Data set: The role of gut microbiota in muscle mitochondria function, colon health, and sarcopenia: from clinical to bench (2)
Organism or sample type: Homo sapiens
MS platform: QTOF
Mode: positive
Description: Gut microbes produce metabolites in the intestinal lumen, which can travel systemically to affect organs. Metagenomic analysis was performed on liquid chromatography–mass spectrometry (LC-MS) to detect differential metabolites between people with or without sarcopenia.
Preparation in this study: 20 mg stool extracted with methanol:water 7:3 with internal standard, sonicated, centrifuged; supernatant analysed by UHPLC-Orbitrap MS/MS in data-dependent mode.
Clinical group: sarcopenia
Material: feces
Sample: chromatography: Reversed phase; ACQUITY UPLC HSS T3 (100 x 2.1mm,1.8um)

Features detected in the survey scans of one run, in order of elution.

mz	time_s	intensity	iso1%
116.071	44	7.3e2	-
239.139	44	6.8e2	-
246.180	45	4.9e2	-
126.022	45	3.5e2	-
188.175	46	1.2e3	-
125.000	48	8.5e2	-
236.008	48	8.2e2	-
107.126	48	7.5e2	-
243.134	49	1.5e3	-
170.057	49	1.3e3	-
176.165	49	1.2e3	-
201.160	49	1.2e3	-
265.111	49	1.1e3	-
122.072	49	9.0e2	-
168.100	49	7.7e2	-
260.053	49	7.1e2	-
176.011	49	7.0e2	-
116.107	49	6.8e2	-
124.076	49	4.5e2	-
94.065	49	1.4e3	-
183.112	49	1.3e3	-
123.092	49	1.3e3	-
363.068	49	1.2e3	-
171.113	49	1.1e3	-
153.102	49	1.1e3	-
257.150	49	7.6e2	-
154.086	49	7.4e2	-
157.097	49	7.3e2	-
135.092	49	7.0e2	-
108.081	49	4.4e2	-
98.097	49	3.5e2	-
253.154	49	3.2e2	-
162.112	50	1.4e3	-
145.134	50	9.7e2	-
319.161	50	9.7e2	-
152.070	50	8.7e2	-
283.165	50	6.0e2	-
148.097	50	5.6e2	-
320.145	50	5.5e2	-
109.076	50	4.6e2	-
144.102	50	1.4e3	-
86.097	50	1.2e3	-
149.107	50	1.2e3	-
171.149	50	1.0e3	-
116.071	50	1.0e3	-
176.092	50	9.7e2	-
276.118	50	9.2e2	-
171.077	50	8.5e2	-
83.050	50	6.9e2	-
140.071	50	6.7e2	-
154.097	50	5.5e2	-
148.060	50	5.5e2	-
85.029	50	4.7e2	-
55.055	51	1.4e3	-
246.109	51	1.3e3	-
200.092	51	1.3e3	-
137.107	51	1.2e3	-
244.119	51	9.2e2	-
189.125	51	8.3e2	-
255.134	51	6.6e2	-
167.118	51	6.1e2	-
126.056	51	5.5e2	-
197.128	51	5.4e2	-
302.134	51	5.4e2	-
209.128	51	5.3e2	-
142.086	51	4.4e2	-
200.128	51	4.2e2	-
190.108	51	3.9e2	-
219.134	51	3.2e2	-
180.102	51	1.6e3	-
174.113	51	1.5e3	-
226.108	51	9.6e2	-
195.113	51	9.5e2	-
185.129	51	8.8e2	-
260.124	51	8.2e2	-
256.118	51	7.9e2	-
172.098	51	7.3e2	-
225.123	51	7.2e2	-
229.154	51	7.0e2	-
290.134	51	6.8e2	-
272.114	51	6.1e2	-
199.108	51	6.0e2	-
166.087	51	5.9e2	-
286.130	51	5.4e2	-
241.154	51	5.3e2	-
196.097	51	5.2e2	-
203.140	51	5.1e2	-
188.092	51	5.0e2	-
299.160	51	4.8e2	-
245.150	51	4.7e2	-
184.144	51	4.6e2	-
216.124	51	4.6e2	-
216.097	51	4.5e2	-
330.155	51	4.3e2	-
240.124	51	4.0e2	-
184.097	51	3.8e2	-
215.139	51	3.7e2	-
211.144	51	3.7e2	-
187.144	51	3.6e2	-
274.138	51	3.6e2	-
169.097	51	3.4e2	-
126.092	51	3.1e2	-
230.113	52	1.2e3	-
212.093	52	9.8e2	-
224.092	52	9.5e2	-
198.076	52	8.4e2	-
250.165	52	8.1e2	-
269.149	52	5.8e2	-
270.097	52	5.2e2	-
285.145	52	4.6e2	-
360.164	52	4.6e2	-
342.155	52	4.5e2	-
201.124	52	4.3e2	-
237.123	52	3.9e2	-
315.157	52	3.8e2	-
261.145	52	3.7e2	-
96.044	52	3.3e2	-
259.130	52	2.8e2	-
103.040	52	1.2e3	-
168.113	52	1.1e3	-
292.149	52	5.9e2	-
279.084	53	1.5e3	-
137.045	53	7.0e2	-
145.988	53	1.2e3	-
261.095	53	1.1e3	-
129.514	53	1.0e3	-
74.983	53	8.7e2	-
122.500	53	8.5e2	-
383.035	53	7.2e2	-
263.110	53	7.0e2	-
345.058	53	5.7e2	-
347.074	53	5.0e2	-
317.064	53	4.9e2	-
305.064	53	3.3e2	-
130.012	54	1.5e3	-
129.138	54	1.5e3	-
200.151	54	1.3e3	-
82.997	54	1.2e3	-
276.982	54	1.1e3	-
90.507	54	1.1e3	-
319.000	54	9.5e2	-
243.017	54	9.1e2	-
397.015	54	8.6e2	-
83.060	54	7.5e2	-
303.023	54	6.5e2	-
83.494	54	5.9e2	-
122.002	54	5.5e2	-
116.977	54	5.5e2	-
156.149	54	4.4e2	-
73.975	54	3.9e2	-
117.022	54	3.1e2	-
205.191	54	1.2e3	-
258.994	54	8.6e2	-
81.991	54	6.7e2	-
200.175	54	6.1e2	-
130.123	54	5.6e2	-
180.981	54	4.7e2	-
82.065	54	3.7e2	-
245.113	54	3.6e2	-
303.155	55	8.0e2	-
74.479	55	5.8e2	-
222.133	55	5.3e2	-
351.975	55	4.7e2	-
198.967	55	2.6e2	-
98.993	55	7.5e2	-
230.103	55	4.9e2	-
137.503	55	2.8e2	-
273.144	56	7.6e2	-
292.958	56	1.4e3	-
225.124	56	1.1e3	-
143.082	56	7.5e2	-
194.961	56	7.1e2	-
219.133	56	6.6e2	-
317.170	56	6.1e2	-
232.118	56	4.7e2	-
223.143	56	3.9e2	-
220.118	56	3.6e2	-
187.108	57	1.5e3	-
123.055	57	1.3e3	-
176.128	57	1.2e3	-
396.185	57	6.2e2	-
157.097	57	5.9e2	-
124.076	57	4.9e2	-
202.107	57	4.7e2	-
113.071	57	3.9e2	-
102.092	57	3.5e2	-
417.187	57	3.4e2	-
144.102	57	3.2e2	-
255.098	57	8.7e2	-
259.139	57	8.2e2	-
289.149	57	6.4e2	-
242.000	57	5.6e2	-
287.160	57	5.1e2	-
234.133	57	4.4e2	-
94.065	57	4.2e2	-
174.114	57	4.1e2	-
124.039	58	1.1e3	-
98.097	58	1.1e3	-
168.150	58	6.6e2	-
188.129	58	3.7e2	-
176.092	58	3.4e2	-
214.125	58	3.4e2	-
186.087	58	1.1e3	-
257.150	58	1.1e3	-
148.132	58	1.1e3	-
96.044	58	9.6e2	-
255.134	58	9.1e2	-
116.107	58	8.8e2	-
258.099	58	7.6e2	-
120.012	58	7.5e2	-
98.497	58	5.7e2	-
244.119	58	5.1e2	-
288.145	58	4.9e2	-
306.154	58	4.9e2	-
90.092	58	4.6e2	-
231.134	58	4.2e2	-
218.139	58	4.2e2	-
270.975	58	3.8e2	-
62.019	58	3.5e2	-
216.123	58	3.4e2	-
257.977	59	1.4e3	-
203.175	59	1.2e3	-
105.982	59	1.1e3	-
239.139	59	9.7e2	-
332.134	59	6.0e2	-
51.477	59	5.6e2	-
165.103	59	5.2e2	-
240.087	59	4.8e2	-
217.119	59	4.6e2	-
61.012	59	1.1e3	-
108.081	59	1.1e3	-
125.071	59	9.0e2	-
214.945	59	7.7e2	-
144.988	59	7.5e2	-
179.964	59	4.9e2	-
272.197	59	3.6e2	-
148.060	59	3.4e2	-
159.112	60	9.0e2	-
209.964	60	9.0e2	-
329.988	60	8.0e2	-
138.092	60	7.8e2	-
182.165	60	6.9e2	-
174.149	60	4.3e2	-
141.102	60	3.5e2	-
81.045	60	6.0e2	-
150.951	60	5.1e2	-
144.065	60	4.1e2	-
62.991	60	3.4e2	-
123.044	61	1.3e3	-
100.112	61	5.3e2	-
249.979	61	3.7e2	-
55.055	61	1.1e3	-
83.050	61	7.5e2	-
117.055	61	6.7e2	-
159.150	61	5.6e2	-
168.100	61	4.7e2	-
260.149	61	4.5e2	-
150.092	61	3.4e2	-
203.139	62	3.5e2	-
276.155	62	1.2e3	-
144.113	62	8.1e2	-
65.994	62	7.7e2	-
109.076	62	6.0e2	-
173.129	62	4.3e2	-
138.000	63	4.1e2	-
182.128	63	3.7e2	-
342.154	63	3.0e2	-
128.082	63	1.4e3	-
167.118	64	1.3e3	-
99.092	64	6.1e2	-
166.087	64	8.6e2	-
187.144	65	1.0e3	-
189.159	65	2.9e2	-
110.060	65	8.3e2	-
241.155	65	7.3e2	-
157.133	65	5.0e2	-
124.076	66	8.0e2	-
156.113	66	5.6e2	-
160.108	66	5.3e2	-
176.129	67	1.2e3	-
151.123	67	1.0e3	-
154.096	67	1.0e3	-
189.124	67	1.0e3	-
225.124	67	9.7e2	-
133.032	67	9.6e2	-
197.128	67	9.4e2	-
211.144	67	8.4e2	-
104.053	67	8.0e2	-
202.144	67	7.1e2	-
216.087	67	6.9e2	-
207.113	67	6.9e2	-
219.134	67	6.5e2	-
156.078	67	5.8e2	-
94.065	67	5.3e2	-
271.165	67	3.9e2	-
94.041	67	3.6e2	-
252.172	67	3.2e2	-
212.139	68	1.3e3	-
270.134	68	1.2e3	-
260.159	68	1.2e3	-
254.101	68	1.1e3	-
255.134	68	1.1e3	-
174.114	68	1.1e3	-
199.108	68	1.0e3	-
172.097	68	9.9e2	-
228.125	68	9.5e2	-
240.124	68	9.4e2	-
215.139	68	9.3e2	-
128.071	68	9.0e2	-
296.111	68	9.0e2	-
216.132	68	8.5e2	-
260.122	68	8.3e2	-
239.139	68	8.2e2	-
245.150	68	8.0e2	-
237.123	68	7.9e2	-
251.174	68	7.8e2	-
299.160	68	7.5e2	-
266.158	68	7.2e2	-
298.130	68	7.0e2	-
357.166	68	6.5e2	-
281.149	68	6.3e2	-
169.098	68	6.3e2	-
228.087	68	6.2e2	-
187.108	68	6.2e2	-
358.157	68	6.0e2	-
241.122	68	5.8e2	-
108.045	68	5.6e2	-
326.123	68	5.3e2	-
254.140	68	5.2e2	-
253.154	68	5.1e2	-
227.107	68	4.8e2	-
332.174	68	4.8e2	-
346.194	68	4.8e2	-
231.083	68	4.7e2	-
80.050	68	4.5e2	-
362.179	68	4.4e2	-
308.160	68	4.0e2	-
245.117	68	3.7e2	-
311.161	68	3.6e2	-
452.177	68	3.5e2	-
287.131	68	3.4e2	-
345.172	68	3.3e2	-
283.166	68	3.2e2	-
167.082	68	3.1e2	-
341.136	68	2.9e2	-
181.133	68	2.8e2	-
203.139	68	1.6e3	-
165.055	68	1.5e3	-
290.133	68	1.4e3	-
360.165	68	1.3e3	-
276.153	68	1.3e3	-
270.097	68	1.3e3	-
258.142	68	1.2e3	-
229.119	68	9.7e2	-
314.123	68	8.7e2	-
286.186	68	8.6e2	-
217.119	68	8.4e2	-
258.104	68	8.3e2	-
268.118	68	8.1e2	-
247.165	68	7.8e2	-
184.097	68	7.7e2	-
361.170	68	7.4e2	-
242.139	68	7.4e2	-
272.149	68	7.4e2	-
288.192	68	7.3e2	-
152.057	68	7.0e2	-
253.119	68	7.0e2	-
288.145	68	7.0e2	-
315.158	68	6.8e2	-
285.145	68	6.5e2	-
343.157	68	6.3e2	-
198.113	68	6.3e2	-
226.071	68	5.9e2	-
159.028	68	5.9e2	-
378.175	68	5.9e2	-
273.146	68	5.9e2	-
246.139	68	5.8e2	-
316.141	68	5.7e2	-
123.044	68	5.7e2	-
346.153	68	5.7e2	-
328.140	68	5.7e2	-
256.092	68	5.6e2	-
190.107	68	5.2e2	-
261.095	68	5.2e2	-
318.157	68	4.9e2	-
325.142	68	4.8e2	-
236.093	68	4.8e2	-
271.134	68	4.7e2	-
298.173	68	4.7e2	-
258.180	68	4.5e2	-
304.145	68	4.4e2	-
248.149	68	4.4e2	-
251.139	68	4.3e2	-
332.136	68	4.2e2	-
255.170	68	4.2e2	-
262.129	68	3.9e2	-
340.142	68	3.6e2	-
287.159	68	3.4e2	-
294.143	68	3.4e2	-
234.136	68	2.8e2	-
